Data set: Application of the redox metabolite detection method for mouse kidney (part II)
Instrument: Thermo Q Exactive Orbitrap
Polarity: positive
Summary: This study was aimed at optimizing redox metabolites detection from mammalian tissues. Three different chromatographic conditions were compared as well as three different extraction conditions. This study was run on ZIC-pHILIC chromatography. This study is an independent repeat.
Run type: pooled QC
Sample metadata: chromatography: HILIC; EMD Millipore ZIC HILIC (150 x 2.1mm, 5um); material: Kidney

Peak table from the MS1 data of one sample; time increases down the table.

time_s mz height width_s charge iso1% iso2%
426 356.218 7.5e4 22 - - -
426 354.151 7.3e4 15 - - -
426 182.022 7.0e4 13 - - -
426 169.122 6.9e4 24 - - -
427 616.177 6.9e5 85 1 41 -
427 166.072 6.1e5 36 - - -
427 288.203 4.5e5 31 1 15 -
427 517.429 1.5e5 98 - - -
427 568.090 1.3e5 16 - - -
427 129.102 1.1e5 24 - - -
427 84.081 1.1e5 13 - - -
427 368.192 1.1e5 15 - - -
427 286.104 9.1e4 59 - - -
427 339.176 8.6e4 16 - - -
427 178.986 8.4e4 55 - - -
427 277.103 7.3e4 19 - - -
427 74.098 6.9e4 18 - - -
427 783.573 6.8e4 16 - - -
429 306.081 8.2e5 22 1 13 -
429 176.092 6.4e5 16 1 11 -
429 566.111 4.8e5 13 1 30 -
429 332.170 3.1e5 16 - - -
429 309.129 1.4e5 13 - - -
429 391.128 8.4e4 31 - - -
430 239.139 7.4e5 154 - - -
430 322.054 3.9e5 22 - - -
430 486.988 3.8e5 22 - - -
430 506.054 2.9e5 18 - - -
430 266.076 2.8e5 18 - - -
430 216.123 2.7e5 39 - - -
430 260.196 1.9e5 25 - - -
430 321.122 1.8e5 16 - - -
430 152.128 1.7e5 98 - - -
430 287.160 1.3e5 21 - - -
430 120.090 1.3e5 22 - - -
430 251.000 9.8e4 55 - - -
430 177.051 9.5e4 16 - - -
430 191.111 8.1e4 86 - - -
430 275.087 8.0e4 16 - - -
430 268.042 7.4e4 16 - - -
